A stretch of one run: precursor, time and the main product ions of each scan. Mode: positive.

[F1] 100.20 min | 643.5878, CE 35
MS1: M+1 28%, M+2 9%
223.2557:13 325.1415:16 411.2308:14 455.2711:25 527.3320:13 555.4106:30 569.2823:16 583.3812:24 585.4977:17 593.6770:12 600.6344:16 607.1241:18 608.1273:21 625.6233:100

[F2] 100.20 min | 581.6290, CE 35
379.3726:22 393.3061:23 409.4851:22 421.1624:27 435.3045:22 449.1417:41 493.2763:43 507.4600:23 521.4487:75 523.4662:25 537.4883:25 545.4858:33 563.2424:100 564.1189:28

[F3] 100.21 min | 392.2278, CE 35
155.9361:16 165.1752:18 209.2031:24 278.0637:17 291.2209:15 300.2429:18 302.9856:21 334.3153:33 346.3092:16 348.2024:15 373.4186:34 374.1504:100 374.8636:43 388.3150:23

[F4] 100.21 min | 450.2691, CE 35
155.0031:8 374.8229:13 376.3519:14 388.3744:11 390.1704:33 391.3423:21 392.3961:32 401.0681:15 404.2408:13 405.4689:9 414.1864:18 415.1245:14 432.3243:100 433.1423:43

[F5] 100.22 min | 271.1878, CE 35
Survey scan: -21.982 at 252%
121.1372:7 122.9411:11 158.1993:6 195.0794:10 211.2272:16 213.2024:11 223.1531:11 225.1352:44 229.0768:18 235.0957:13 237.2078:10 243.1569:16 253.0891:100 254.7355:6

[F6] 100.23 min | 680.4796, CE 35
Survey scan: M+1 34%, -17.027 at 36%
261.1461:17 448.4236:11 465.4033:11 547.9350:14 550.8918:12 592.6281:17 606.2932:17 618.7282:16 619.8604:12 620.5471:25 621.3569:17 661.7903:27 662.5086:100 663.5808:44

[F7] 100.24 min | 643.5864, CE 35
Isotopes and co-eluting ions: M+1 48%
395.2938:16 431.3232:18 453.3745:29 497.3451:19 513.5427:15 529.3495:25 543.5172:16 555.3853:50 569.0080:48 583.4061:48 607.9562:39 615.6920:20 625.4909:100 626.4464:41

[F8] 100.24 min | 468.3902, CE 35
283.1726:2 408.3441:1 422.8046:1 437.0216:1 451.1352:100

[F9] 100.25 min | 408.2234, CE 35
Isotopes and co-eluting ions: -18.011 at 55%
149.0805:15 240.2835:7 252.1984:9 267.3299:10 297.3239:7 305.3057:8 306.1789:7 309.3259:9 322.3236:19 326.2361:8 352.3344:17 364.1264:21 391.3625:100 392.3951:48

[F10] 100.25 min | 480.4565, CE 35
169.0878:16 270.2572:9 305.9726:14 336.3656:19 378.4209:10 393.2849:9 420.4077:28 422.3634:24 431.0799:12 434.2821:9 444.3470:25 445.4992:23 462.3484:100 463.1328:73

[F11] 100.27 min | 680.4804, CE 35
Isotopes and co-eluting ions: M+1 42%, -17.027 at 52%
479.2738:14 534.3969:11 536.2144:19 540.5921:10 574.0060:12 606.3490:16 620.2274:10 620.8281:13 621.6556:12 631.3633:12 645.1235:18 661.7020:32 662.5143:100 663.4277:31

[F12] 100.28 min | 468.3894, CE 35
283.2261:2 408.2728:1 432.2595:1 451.1464:100

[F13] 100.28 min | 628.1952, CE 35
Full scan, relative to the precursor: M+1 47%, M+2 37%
374.1498:81 375.2388:100 376.1778:25 389.3061:23 392.2178:47 393.1367:45 554.5236:33 568.1432:31 569.2204:23 570.3857:26 597.4991:21 609.5975:95 610.5100:52 611.2535:43

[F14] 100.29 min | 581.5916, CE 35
347.2951:20 421.4790:29 449.3011:21 451.2895:25 479.4122:18 493.4244:29 507.3899:16 517.4113:17 521.4350:53 523.3583:31 545.5353:20 562.8360:27 563.4466:100 564.3326:30

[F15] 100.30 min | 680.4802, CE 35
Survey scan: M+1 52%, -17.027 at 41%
424.4866:18 490.7673:16 536.4207:28 564.3508:23 566.9603:19 592.3300:31 606.2347:24 620.5339:60 627.4135:27 631.5829:29 645.4089:24 661.4386:16 662.5395:100 663.4218:25

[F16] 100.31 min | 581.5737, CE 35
307.1387:18 349.3128:16 351.2820:19 393.3303:20 407.2812:26 435.3230:19 479.2596:17 493.2322:28 507.3003:26 521.4311:47 523.3936:39 545.3538:20 563.3184:100 564.2643:20

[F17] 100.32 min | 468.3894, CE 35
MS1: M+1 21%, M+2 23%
257.0496:2 283.1790:2 336.1111:2 353.1960:1 408.1307:2 410.2248:1 422.2823:1 423.2726:2 432.3697:1 450.5163:22 451.3338:100

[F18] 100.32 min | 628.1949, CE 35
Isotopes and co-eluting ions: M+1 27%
365.2936:19 375.2895:81 376.1018:19 445.4413:26 455.3704:25 496.3414:31 516.3141:20 540.4126:26 551.5437:25 553.8400:33 554.5084:22 567.5918:29 609.5932:100 610.5158:36

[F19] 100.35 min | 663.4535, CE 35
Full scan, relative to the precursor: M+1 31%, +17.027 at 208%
365.1526:1 459.3419:1 475.5272:1 495.3290:7 533.3315:1 551.3868:45 575.3058:2 589.0995:1 603.4628:4 605.5975:1 607.2900:100 617.5756:1 644.6099:3 645.5076:5

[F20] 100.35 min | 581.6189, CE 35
309.1078:10 349.1559:11 380.8770:12 407.2118:11 435.4132:11 437.3843:10 463.4365:16 493.3216:20 507.3564:16 521.4410:32 523.4361:21 535.0672:10 563.4042:100 564.1610:16

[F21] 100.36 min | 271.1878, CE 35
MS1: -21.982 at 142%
96.1097:12 145.1258:23 153.8709:10 158.0471:21 159.1341:24 159.9324:13 187.2380:14 213.0598:17 225.2410:11 229.2168:15 235.1798:12 243.1795:22 253.0660:100 253.9916:14

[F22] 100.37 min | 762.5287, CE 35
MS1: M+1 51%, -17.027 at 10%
457.4800:18 531.5300:23 544.5076:18 607.4563:17 658.3203:19 663.5035:15 664.3351:66 698.4708:17 700.5473:16 702.6756:51 704.6127:24 716.5541:15 725.8516:23 744.6578:100

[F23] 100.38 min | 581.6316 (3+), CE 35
309.1310:27 337.2819:25 353.7402:24 393.3788:26 413.4636:24 451.2437:39 493.3624:47 507.5574:31 521.2233:76 523.2772:29 535.4366:24 546.2938:27 563.3880:100 564.2387:28

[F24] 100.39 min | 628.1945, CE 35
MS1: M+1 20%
337.1933:25 365.1727:42 373.2654:26 374.3274:81 375.2425:100 391.0853:37 392.0201:25 395.4661:23 451.2503:26 569.5729:34 581.2066:48 582.7495:25 609.4693:95 610.4881:93

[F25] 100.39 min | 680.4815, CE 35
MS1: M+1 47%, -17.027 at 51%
379.2217:21 419.3264:22 433.3552:34 493.3522:63 509.4579:22 549.3337:52 563.6602:21 569.4150:21 620.6779:32 621.4116:51 625.0233:25 645.6837:47 649.4191:31 663.3396:100

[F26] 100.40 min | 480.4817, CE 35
197.2124:10 335.2005:11 350.2099:9 380.0474:9 392.3588:9 417.1643:9 419.4956:9 420.4272:12 422.3500:23 437.8651:14 444.4825:22 445.2778:11 462.2470:100 463.4246:32

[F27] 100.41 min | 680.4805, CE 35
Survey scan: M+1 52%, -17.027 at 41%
391.4223:25 403.3770:26 439.2710:23 449.3755:46 489.5539:18 493.6598:19 551.2816:29 593.1393:36 621.3687:68 623.2623:36 650.3546:19 662.3927:19 663.5056:100 664.1668:19

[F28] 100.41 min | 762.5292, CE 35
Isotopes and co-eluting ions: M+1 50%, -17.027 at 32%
457.0302:18 476.3527:19 508.3148:27 545.6024:20 662.3207:29 672.3826:31 674.3008:33 702.3213:58 703.3224:33 704.4234:67 708.5772:19 726.8240:24 743.9919:87 744.7239:100

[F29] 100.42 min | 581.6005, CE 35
335.2212:17 351.2300:20 393.0458:24 409.2513:26 435.1058:16 451.4952:33 493.5034:16 507.1891:19 521.2510:75 523.3729:27 537.4747:21 545.4818:24 563.3277:100 564.3420:34

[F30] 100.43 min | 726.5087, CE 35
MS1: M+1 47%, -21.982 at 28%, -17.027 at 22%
421.4810:37 431.0170:36 533.1984:31 538.0490:28 578.2067:31 597.4620:75 647.2896:33 654.3163:45 673.1586:25 677.3906:30 691.0388:27 707.7833:49 708.7052:100 709.4364:87

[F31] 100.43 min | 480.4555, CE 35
197.0038:5 275.0173:5 332.3866:5 337.1983:10 379.1262:5 392.2747:7 393.2717:7 407.3439:5 420.3720:19 421.1200:5 429.1727:6 444.8006:28 462.2202:100 463.1991:38

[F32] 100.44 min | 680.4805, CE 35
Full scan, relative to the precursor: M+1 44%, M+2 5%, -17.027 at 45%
393.3801:19 403.4714:18 417.2848:25 521.3151:16 551.5754:20 569.3283:19 581.5888:18 607.2739:19 621.4790:30 623.5607:27 625.3473:17 662.4963:31 663.4566:100 664.5435:21

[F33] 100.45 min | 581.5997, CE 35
295.0855:15 337.1616:22 354.2181:15 409.3434:17 449.3865:16 451.0999:19 463.3677:12 493.2615:20 507.4049:30 519.4295:17 521.2540:63 523.3315:20 563.4486:100 564.3226:21

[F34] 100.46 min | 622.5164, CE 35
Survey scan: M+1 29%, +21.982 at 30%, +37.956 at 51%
278.3278:9 378.3510:8 433.2578:10 449.2428:9 466.5195:18 560.5588:22 562.6418:15 563.4865:11 564.5357:9 578.3120:11 586.6313:23 591.4821:27 604.4177:100 605.2908:20

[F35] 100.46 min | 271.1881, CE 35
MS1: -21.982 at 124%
109.0704:39 109.8783:17 158.1880:19 159.1030:27 183.1946:36 187.2045:30 215.1082:100 226.2267:31 227.2785:31 234.8522:37 239.1676:37 243.2320:25 253.2317:81 256.2698:20

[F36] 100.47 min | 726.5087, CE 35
337.9245:23 419.9474:25 480.4348:41 556.5089:25 595.2205:30 596.4470:26 597.5733:60 617.4789:26 652.3687:23 691.0436:100 695.0331:65 707.6394:45 708.4077:65 709.2310:35

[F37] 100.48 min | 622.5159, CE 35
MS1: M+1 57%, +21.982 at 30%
280.2604:13 348.1752:15 362.3720:15 434.7924:28 436.4317:11 478.1621:12 490.2600:17 562.5222:31 564.5341:20 576.5063:11 586.6752:25 587.8582:14 591.3880:13 604.4250:100

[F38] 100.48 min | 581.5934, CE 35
335.2897:20 349.2870:20 351.2896:21 393.2650:25 449.4268:15 493.2993:24 507.2689:23 521.3499:71 523.3799:18 535.4615:23 537.5056:15 545.6495:27 563.3633:100 564.3030:37

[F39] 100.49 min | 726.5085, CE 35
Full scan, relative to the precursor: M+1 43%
363.1162:32 395.0116:41 425.3552:41 446.5102:51 450.2706:29 489.2937:29 572.2375:31 596.6052:50 597.5075:87 666.2898:91 682.6580:30 691.0942:48 708.5036:77 709.3572:100

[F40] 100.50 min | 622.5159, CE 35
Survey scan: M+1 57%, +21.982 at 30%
351.2775:15 365.3616:15 375.1905:20 391.3753:14 433.3087:15 435.2876:25 449.5261:16 461.2824:15 477.3885:24 535.2674:37 563.2445:56 565.4156:27 567.2833:38 605.4266:100

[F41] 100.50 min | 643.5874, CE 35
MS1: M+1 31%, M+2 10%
193.0993:2 357.1893:1 363.2504:100 364.3888:8 457.4172:92 458.4800:9 471.4332:2 556.2963:1 587.6230:1 626.4307:5 627.3810:4

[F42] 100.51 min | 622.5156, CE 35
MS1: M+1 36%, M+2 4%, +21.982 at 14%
278.2344:16 289.0668:20 313.1769:22 332.2264:16 341.3741:35 365.2440:17 436.2809:20 488.6940:22 504.7222:16 562.3680:37 563.6849:19 604.5439:100 605.5364:17 616.0168:17

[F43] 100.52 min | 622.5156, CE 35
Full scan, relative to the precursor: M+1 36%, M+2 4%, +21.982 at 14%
351.3230:31 421.3959:36 423.3267:35 435.3893:43 491.2415:39 511.3737:35 535.2994:42 549.0395:31 563.2700:96 565.5306:43 567.3613:37 577.1553:65 605.1276:100 605.8143:63

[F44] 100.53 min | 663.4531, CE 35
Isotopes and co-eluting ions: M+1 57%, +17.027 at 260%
277.3232:1 426.2324:1 495.3912:2 496.2866:5 551.2489:10 552.3684:43 576.4778:2 591.8313:1 604.5345:5 607.3314:22 608.3427:100 618.0542:1 620.8224:2 646.5858:9

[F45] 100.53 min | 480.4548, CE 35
270.2698:5 392.4485:11 403.2369:5 406.0283:5 418.2313:10 420.5108:9 422.3260:13 429.0427:6 443.9110:6 444.8012:21 445.8109:5 449.2325:13 462.4193:100 463.3484:34

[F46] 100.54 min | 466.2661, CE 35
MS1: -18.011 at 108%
168.9558:10 347.9792:11 351.8470:21 392.4072:10 406.2580:26 407.2995:16 408.3085:17 409.1482:10 420.2229:10 421.1732:11 430.4260:13 447.2273:20 448.3780:100 449.3857:10

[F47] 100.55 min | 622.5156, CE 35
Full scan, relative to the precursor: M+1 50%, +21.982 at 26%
279.3490:18 363.2509:26 371.3986:21 433.2447:22 451.0176:19 477.2943:17 493.2774:34 533.3060:22 535.3477:28 549.3928:49 563.5146:100 565.4301:40 567.2930:41 605.4874:88

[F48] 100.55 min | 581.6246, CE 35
325.2377:22 351.2923:18 367.3367:26 391.1421:21 423.3278:21 451.3235:26 467.1825:19 493.3953:20 507.1545:17 521.4042:36 523.1918:30 545.3561:21 563.2273:100 564.2167:23

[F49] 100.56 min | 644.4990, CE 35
363.2872:100 364.3227:2 371.7557:1 457.3925:84 458.3293:1 626.7376:6 627.5659:2

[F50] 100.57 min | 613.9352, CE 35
309.2651:17 348.2638:11 365.0888:12 383.2802:10 425.1442:19 441.3295:12 483.2744:11 525.4819:23 553.4644:29 555.5585:25 569.4901:24 578.2739:13 595.3503:100 596.4745:31

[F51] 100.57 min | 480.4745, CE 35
294.0244:8 378.3130:8 392.0830:14 393.3267:15 417.3601:7 420.3450:20 422.3904:24 423.2669:10 431.2045:14 434.4475:9 436.4593:11 444.6584:19 462.3435:100 463.4583:23

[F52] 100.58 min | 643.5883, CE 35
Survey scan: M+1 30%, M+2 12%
267.1966:2 325.0626:2 363.3176:100 381.3763:2 401.4227:3 457.4097:75 471.2637:2 510.9781:2 513.4734:3 566.3344:2 569.4284:3 583.2404:4 585.6329:5 625.4385:17

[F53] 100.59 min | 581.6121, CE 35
337.1747:18 351.2383:19 393.2014:30 407.3972:18 435.2216:19 451.1424:20 493.4462:22 507.4247:29 521.3297:92 523.3297:55 535.2115:27 545.5876:31 563.2599:100 564.2915:42

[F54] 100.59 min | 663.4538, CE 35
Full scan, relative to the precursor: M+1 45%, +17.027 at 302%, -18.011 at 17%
416.3491:1 417.3179:1 496.3372:4 551.1861:13 552.2241:43 602.6557:1 604.3944:2 607.2792:18 608.3666:100 620.1907:2 628.8114:1 629.4830:1 645.6747:1 646.5493:5

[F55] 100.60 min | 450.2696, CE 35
238.2718:7 277.3490:11 280.7924:7 360.1419:7 362.3710:11 376.0971:7 391.4273:12 392.4773:36 404.4801:13 407.9950:8 414.4495:24 415.2183:7 432.2632:100 433.2518:21

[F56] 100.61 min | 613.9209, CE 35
295.0095:22 324.8295:27 350.9360:33 411.1555:26 441.1976:30 455.2684:20 467.1971:26 481.1856:21 523.3614:19 537.3350:25 555.5930:23 594.8569:29 595.4986:100 596.4261:34

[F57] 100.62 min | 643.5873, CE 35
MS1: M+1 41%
339.2444:3 363.3403:100 381.2216:3 457.4619:58 511.2812:3 513.2554:4 555.5450:7 569.5357:2 576.4594:3 585.3945:7 597.2468:4 599.5104:4 607.5638:4 625.5047:19

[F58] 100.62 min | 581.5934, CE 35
319.1105:22 351.3235:16 353.3508:16 391.3387:23 407.2758:24 449.3009:31 451.0941:20 507.4037:18 514.2303:16 521.2536:88 523.3699:23 537.1309:20 563.3445:100 564.4091:20

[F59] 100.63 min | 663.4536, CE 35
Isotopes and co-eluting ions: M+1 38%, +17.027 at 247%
495.2610:2 496.3329:6 551.4671:15 552.3256:33 590.6777:1 603.5995:1 604.5204:2 607.1097:11 608.3420:100 628.2315:1 646.5983:8

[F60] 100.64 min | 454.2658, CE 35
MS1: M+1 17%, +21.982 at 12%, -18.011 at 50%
274.3075:10 295.1512:14 296.3210:24 334.3806:13 349.2333:10 366.4225:15 391.2185:16 394.3155:22 405.4034:14 408.3803:14 423.5076:13 435.4096:14 436.3807:100 437.3681:35

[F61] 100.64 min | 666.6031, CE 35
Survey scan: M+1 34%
419.3112:15 421.1111:20 435.3395:17 461.2300:22 535.3983:19 565.4169:17 593.4774:31 607.5652:52 609.5596:20 625.5760:18 631.5247:16 648.9831:38 649.6351:100 650.4174:20

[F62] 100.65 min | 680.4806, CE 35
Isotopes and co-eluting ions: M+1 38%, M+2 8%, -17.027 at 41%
420.2330:11 421.3098:17 433.3436:10 531.5496:10 606.4096:17 620.5256:20 622.3660:12 643.8465:12 644.5541:14 645.3531:12 648.7944:12 662.3895:100 663.1262:12 663.8530:12

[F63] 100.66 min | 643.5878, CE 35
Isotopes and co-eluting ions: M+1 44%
362.6614:7 363.3069:81 381.4061:7 413.3362:6 457.5070:100 555.4186:6 557.4973:6 583.3906:6 585.7164:13 597.3738:10 599.4151:6 607.2734:6 625.4589:37 626.5424:6

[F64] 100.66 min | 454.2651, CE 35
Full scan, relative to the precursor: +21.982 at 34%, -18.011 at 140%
179.0106:9 186.8814:9 197.0208:7 296.2084:12 392.3387:9 394.0909:6 394.7027:7 396.3841:11 408.1627:15 418.5050:10 419.2234:9 422.3090:9 423.2288:16 436.3203:100

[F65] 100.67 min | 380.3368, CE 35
128.9537:11 247.3049:7 274.0976:9 279.0851:27 298.3047:9 320.0156:9 322.2160:14 324.1416:9 334.1030:17 336.9001:12 338.2762:7 347.1729:8 353.0601:6 362.3106:100

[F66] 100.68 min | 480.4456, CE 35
252.9195:7 280.3230:9 322.3781:12 347.2797:11 362.2964:11 392.2626:11 406.4021:9 417.1225:7 420.3547:16 434.3618:11 444.3248:22 445.2164:17 462.3219:100 463.1653:49

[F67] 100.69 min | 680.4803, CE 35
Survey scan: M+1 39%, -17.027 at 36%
389.2450:10 420.6577:11 479.2568:9 481.0535:9 496.0941:10 581.8244:15 585.5789:15 606.5499:14 620.0270:24 624.1323:20 645.4708:11 649.3924:11 662.2125:100 663.2084:27

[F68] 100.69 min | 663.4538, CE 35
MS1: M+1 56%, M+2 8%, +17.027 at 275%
495.2975:7 551.2653:46 575.3421:1 603.5463:2 607.3102:100 644.7487:2 645.5816:2

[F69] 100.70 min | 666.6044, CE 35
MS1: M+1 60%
321.2893:22 450.4835:15 492.5705:16 553.4136:41 554.4278:28 578.5926:17 606.5034:29 607.9487:31 609.2343:58 610.2938:100 617.4415:15 630.8304:21 648.5242:86 649.6524:15

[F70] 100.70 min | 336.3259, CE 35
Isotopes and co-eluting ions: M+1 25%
134.8796:8 179.1317:5 195.1588:12 205.2370:8 209.1145:6 210.0823:5 212.2360:6 221.2708:11 224.1639:5 238.1033:7 261.0666:5 301.2375:56 318.2581:44 319.2393:100

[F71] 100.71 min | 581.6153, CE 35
253.0896:19 279.1104:18 295.1928:18 307.3542:16 335.2977:19 393.2020:21 409.2055:15 463.4355:18 493.2906:17 507.3666:26 521.3430:60 523.4434:30 545.5898:19 563.3521:100

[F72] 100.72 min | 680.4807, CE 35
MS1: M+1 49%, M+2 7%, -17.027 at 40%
402.4127:12 420.3784:15 422.0084:13 493.3385:12 534.3945:12 535.6484:11 592.5709:13 606.0312:13 620.1700:13 624.2775:14 632.1197:13 652.7404:13 661.1990:22 662.4478:100

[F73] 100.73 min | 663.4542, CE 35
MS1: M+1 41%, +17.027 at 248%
495.2655:6 551.2894:51 603.4540:2 607.3133:100 644.5513:1 645.4418:4

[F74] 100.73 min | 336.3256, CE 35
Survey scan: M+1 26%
135.1067:9 195.0418:15 196.0190:6 208.8625:6 235.1625:11 252.2615:6 276.2392:9 277.3469:13 278.0957:6 290.2911:7 301.3328:40 307.0880:7 318.2839:61 319.3262:100

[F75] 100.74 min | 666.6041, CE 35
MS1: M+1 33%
311.3373:25 363.2750:13 494.3817:8 552.3342:8 553.3563:25 554.3205:31 606.4321:15 608.4012:20 609.1475:13 610.3716:100 617.5532:8 648.5346:66 649.2602:9 649.9188:7

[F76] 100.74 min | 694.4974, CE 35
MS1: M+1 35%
482.0551:2 493.5864:1 607.3288:7 634.5861:2 658.8062:2 659.6420:2 663.3136:100 675.6683:1 676.5117:4 677.6562:2

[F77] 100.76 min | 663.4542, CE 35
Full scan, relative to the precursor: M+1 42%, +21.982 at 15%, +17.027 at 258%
495.4001:7 551.2529:48 603.4799:1 607.3060:100 644.4933:1 645.5025:2

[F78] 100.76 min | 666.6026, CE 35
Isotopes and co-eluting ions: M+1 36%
310.7781:21 338.0679:14 464.6765:14 492.2897:25 553.9872:38 554.7158:16 578.4503:16 606.3185:45 609.1924:50 610.2391:93 617.1125:26 630.6398:19 648.5306:100 649.5452:14

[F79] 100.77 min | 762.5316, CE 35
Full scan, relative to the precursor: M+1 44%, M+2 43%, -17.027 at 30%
419.0997:28 473.1933:25 508.6023:35 550.6395:24 592.2838:20 608.1463:22 663.5443:30 664.3724:100 674.3807:50 700.7072:24 702.2557:23 708.4545:24 718.3170:22 744.3860:70

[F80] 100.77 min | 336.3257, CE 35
162.9680:4 191.1797:6 192.9519:5 209.1215:5 239.9482:6 247.1667:4 254.0254:6 261.9866:4 278.2260:14 300.3051:5 308.3171:9 316.3215:5 318.1860:44 319.3280:100

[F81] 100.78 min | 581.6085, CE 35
349.3154:13 351.3157:13 407.2149:14 435.2277:21 449.2864:12 451.3453:15 465.3603:15 479.2861:16 507.3370:17 521.3380:73 523.3041:19 535.5386:16 563.4369:100 564.3016:15

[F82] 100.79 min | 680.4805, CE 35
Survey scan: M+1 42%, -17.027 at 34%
321.3250:30 349.2891:27 463.4062:25 507.3677:20 551.3815:40 563.7125:16 565.3487:23 593.5588:24 619.5960:26 621.2840:33 625.2313:27 649.0397:17 663.3265:100 664.1436:28

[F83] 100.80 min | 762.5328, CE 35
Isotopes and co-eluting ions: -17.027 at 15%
450.3523:14 498.5403:13 663.5635:72 664.5443:100 672.2818:15 681.2870:21 701.8865:26 702.5808:41 716.2192:16 726.6926:20 731.1891:21 743.3950:29 744.4852:65 745.6490:20

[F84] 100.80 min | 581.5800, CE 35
293.2417:12 407.2397:10 408.8891:12 447.3807:12 449.3380:14 451.2607:30 463.1447:12 493.1819:16 507.2337:15 521.3738:47 523.4505:13 535.3406:14 563.3603:100 564.4547:12

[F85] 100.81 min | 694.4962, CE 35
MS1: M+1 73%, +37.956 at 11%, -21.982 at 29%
599.0263:1 606.7834:2 607.3901:5 634.4497:2 663.2839:100 664.0271:1 675.6633:3 676.5005:3 677.5596:2

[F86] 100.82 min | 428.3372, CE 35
188.8643:7 200.1302:13 214.1914:12 229.1299:14 268.1070:9 309.1911:7 315.1800:20 324.3433:11 340.2708:21 343.3159:36 375.1323:11 381.9587:36 410.1851:100 426.7483:7

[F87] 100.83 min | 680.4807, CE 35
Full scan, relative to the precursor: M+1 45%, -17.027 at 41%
421.2137:16 493.0402:18 507.4978:20 509.4843:15 579.1425:20 589.7808:16 593.6823:25 607.3100:30 619.3807:18 621.9026:15 623.4793:23 625.6365:33 662.3632:27 663.5166:100

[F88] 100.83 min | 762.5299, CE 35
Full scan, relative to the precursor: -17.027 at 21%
502.6057:17 567.6197:14 608.6734:36 632.2994:21 663.6008:29 664.4987:100 671.5673:16 701.8640:26 702.6057:29 718.4862:20 726.6393:22 731.2319:14 743.9233:16 744.6921:69

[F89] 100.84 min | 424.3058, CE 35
148.8807:12 197.1615:11 227.1751:8 281.7473:16 288.2375:9 332.0932:13 336.3118:13 365.2162:13 377.2430:19 378.3918:35 383.4035:7 395.8816:13 405.7381:58 406.4738:100

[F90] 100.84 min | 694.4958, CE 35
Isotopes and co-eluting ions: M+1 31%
520.2856:1 606.1001:1 607.4036:6 634.4985:2 637.7573:1 663.2901:100 676.3698:4 677.5246:1

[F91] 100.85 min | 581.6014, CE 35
335.2609:18 391.3066:16 393.2582:17 449.3036:19 463.4014:13 493.4340:24 507.2326:16 521.3149:39 523.2801:28 535.4366:17 537.2596:21 545.5325:13 563.3107:100 564.0887:18

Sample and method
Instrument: LTQ-FT (Thermo Fisher Scientific)
This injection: a blank or control run
Data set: LC-MS analysis of parsley
Repository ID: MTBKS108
